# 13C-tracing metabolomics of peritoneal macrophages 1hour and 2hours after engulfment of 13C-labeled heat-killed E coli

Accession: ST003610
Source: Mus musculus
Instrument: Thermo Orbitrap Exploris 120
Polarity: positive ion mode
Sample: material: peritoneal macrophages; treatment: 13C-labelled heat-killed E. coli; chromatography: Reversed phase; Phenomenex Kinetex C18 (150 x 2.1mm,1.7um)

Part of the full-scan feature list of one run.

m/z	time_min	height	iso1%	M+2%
139.963	1.82	2.4e5	-	-
185.154	1.82	1.9e5	-	-
202.159	1.82	1.5e5	-	-
166.106	1.82	1.5e5	-	-
129.979	1.82	1.2e5	-	-
117.530	1.82	1.0e5	-	-
115.964	1.82	5.7e5	-	-
441.246	1.82	4.5e5	28	-
155.994	1.82	4.2e5	-	-
94.045	1.82	4.1e5	-	-
87.004	1.82	4.0e5	-	-
353.117	1.82	4.0e5	-	-
167.999	1.82	2.4e5	-	-
118.086	1.82	2.2e5	-	-
100.076	1.82	2.2e5	-	-
172.133	1.82	1.5e5	-	-
241.180	1.82	1.4e5	-	-
200.521	1.82	1.1e5	-	-
156.991	1.83	5.9e5	-	-
152.995	1.83	5.6e5	-	-
126.972	1.83	2.3e5	-	-
165.983	1.83	1.6e5	-	-
401.253	1.83	1.6e5	-	-
308.858	1.83	9.8e4	-	-
77.999	1.83	1.0e6	-	-
332.243	1.83	4.3e5	-	-
90.007	1.83	4.0e5	-	-
119.536	1.83	3.3e5	-	-
112.520	1.83	2.5e5	-	-
250.122	1.83	1.5e5	-	-
131.035	1.83	1.5e5	-	-
98.014	1.83	1.2e5	-	-
251.185	1.83	1.2e5	-	-
285.894	1.83	9.7e4	-	-
131.974	1.84	1.5e6	-	-
68.993	1.84	7.5e5	-	-
305.899	1.84	2.0e5	-	-
200.553	1.84	1.3e5	-	-
200.000	1.84	1.1e5	-	-
90.507	1.84	8.7e5	-	-
111.522	1.84	7.5e5	-	-
195.993	1.84	5.4e5	-	-
91.505	1.84	3.5e5	-	-
305.153	1.84	3.3e5	-	-
288.217	1.84	2.6e5	-	-
223.180	1.84	2.0e5	-	-
196.017	1.84	2.0e5	-	-
519.138	1.84	1.9e5	-	-
284.058	1.84	1.4e5	-	-
98.016	1.84	1.3e5	-	-
327.135	1.84	1.3e5	-	-
273.167	1.84	1.1e5	-	-
295.871	1.84	7.8e4	-	-
90.009	1.84	1.2e6	-	-
115.075	1.84	1.1e6	6	-
102.034	1.84	1.1e6	-	-
180.990	1.84	5.0e5	-	-
116.524	1.84	2.4e5	-	-
343.212	1.84	1.4e5	-	-
497.156	1.84	1.1e5	-	-
73.532	1.84	7.7e4	-	-
118.528	1.85	1.2e6	-	-
77.999	1.85	7.2e5	-	-
141.114	1.85	2.2e5	-	-
184.485	1.85	2.0e5	-	-
131.035	1.85	1.6e5	-	-
172.006	1.85	1.5e5	-	-
224.012	1.85	1.5e5	-	-
271.917	1.85	9.2e4	-	-
91.006	1.85	8.7e4	-	-
218.121	1.85	1.4e6	11	-
287.889	1.85	6.5e5	-	-
117.960	1.85	2.8e5	-	-
217.180	1.85	1.8e5	-	-
339.137	1.85	1.5e5	-	-
167.013	1.85	1.4e5	-	-
89.011	1.85	1.4e5	-	-
277.860	1.85	1.0e5	-	-
216.159	1.85	8.7e4	-	-
172.956	1.86	1.2e6	4	-
130.533	1.86	1.2e6	-	-
110.521	1.86	1.1e6	-	-
110.519	1.86	7.3e5	-	-
68.994	1.86	6.6e5	-	-
111.969	1.86	4.7e5	-	-
200.996	1.86	3.2e5	-	-
178.991	1.86	2.6e5	-	-
396.903	1.86	2.0e5	-	-
114.967	1.86	2.0e5	-	-
191.001	1.86	1.4e5	-	-
291.196	1.86	1.0e5	-	-
378.148	1.86	9.2e4	-	-
309.206	1.86	8.0e4	-	-
238.090	1.86	1.1e6	12	-
318.887	1.86	3.0e5	-	-
239.162	1.86	1.5e5	-	-
181.996	1.86	1.5e5	-	-
108.023	1.86	1.0e5	-	-
399.146	1.86	8.3e4	-	-
114.073	1.87	7.3e5	-	-
199.169	1.87	4.7e5	14	-
183.988	1.87	4.5e5	-	-
109.524	1.87	2.7e5	-	-
188.201	1.87	1.9e5	-	-
358.259	1.87	1.6e5	-	-
120.026	1.87	1.1e5	-	-
310.162	1.87	9.9e4	-	-
119.029	1.87	9.4e4	-	-
355.876	1.87	8.8e4	-	-
183.982	1.87	7.9e4	-	-
246.243	1.87	6.1e5	13	-
328.915	1.87	4.8e5	-	-
183.986	1.87	1.7e5	-	-
140.951	1.87	1.2e5	-	-
386.874	1.87	1.1e5	-	-
133.975	1.87	8.6e4	-	-
382.183	1.87	8.4e4	-	-
346.231	1.87	7.7e4	-	-
68.994	1.88	5.1e5	-	-
359.107	1.88	3.1e5	-	-
502.293	1.88	1.3e5	40	-
303.058	1.88	1.2e5	-	-
166.991	1.88	1.0e5	-	-
385.998	1.88	9.0e4	-	-
252.973	1.88	8.2e4	-	-
159.969	1.88	1.0e6	3	5
127.112	1.88	9.5e5	9	-
84.081	1.88	8.7e5	-	-
403.233	1.88	6.0e5	-	-
337.125	1.88	4.1e5	-	-
141.983	1.88	2.5e5	-	-
164.074	1.88	1.5e5	-	-
140.996	1.88	1.4e5	-	-
181.996	1.88	1.3e5	-	-
213.983	1.88	1.3e5	-	-
143.959	1.88	1.0e5	-	-
320.884	1.88	1.0e5	-	-
155.987	1.88	7.8e4	-	-
130.533	1.89	1.2e6	-	-
90.507	1.89	1.0e6	-	-
185.115	1.89	7.2e5	8	-
163.133	1.89	5.0e5	-	-
91.505	1.89	3.3e5	-	-
145.122	1.89	3.3e5	-	-
131.035	1.89	1.4e5	-	-
165.991	1.89	1.3e5	-	-
805.764	1.89	9.4e4	144	-
142.991	1.89	8.7e4	-	-
154.994	1.89	8.5e4	-	-
289.889	1.89	8.2e4	-	-
226.012	1.89	7.9e4	-	-
182.990	1.89	7.6e4	-	-
111.522	1.89	9.1e5	-	-
115.964	1.89	5.8e5	-	-
186.981	1.89	4.5e5	-	-
345.227	1.89	3.2e5	-	-
205.017	1.89	2.4e5	-	-
169.977	1.89	2.3e5	-	-
107.071	1.89	1.2e5	-	-
202.016	1.89	9.8e4	-	-
119.528	1.89	8.7e4	-	-
156.991	1.89	7.3e5	-	-
139.988	1.89	6.5e5	-	-
174.953	1.89	4.2e5	-	-
158.986	1.89	3.3e5	-	-
212.165	1.89	2.9e5	-	-
360.275	1.89	2.9e5	-	-
230.175	1.89	2.0e5	-	-
166.112	1.89	1.9e5	-	-
138.995	1.89	1.9e5	-	-
200.972	1.89	1.9e5	-	-
89.009	1.89	1.5e5	-	-
174.957	1.89	1.5e5	-	-
207.159	1.89	1.3e5	-	-
283.263	1.89	1.2e5	-	-
229.141	1.89	8.6e4	-	-
170.961	1.89	7.6e4	-	-
119.014	1.90	4.7e5	-	-
111.519	1.90	3.8e5	-	-
114.017	1.90	2.0e5	-	-
279.019	1.90	1.6e5	-	-
209.013	1.90	1.3e5	-	-
404.236	1.90	1.1e5	-	-
331.217	1.90	9.4e4	-	-
525.375	1.90	9.4e4	-	-
359.819	1.90	8.9e4	-	-
131.534	1.90	1.1e6	-	-
184.986	1.90	1.1e6	-	-
100.510	1.90	8.8e5	-	-
68.993	1.90	5.3e5	-	-
327.217	1.90	3.8e5	21	-
112.520	1.90	3.6e5	-	-
339.285	1.90	2.2e5	-	-
349.258	1.90	1.7e5	-	-
454.274	1.90	1.6e5	-	-
132.035	1.90	1.5e5	-	-
384.274	1.90	1.4e5	-	-
222.606	1.90	1.1e5	41	-
329.159	1.90	9.9e4	-	-
786.449	1.90	7.8e4	-	-
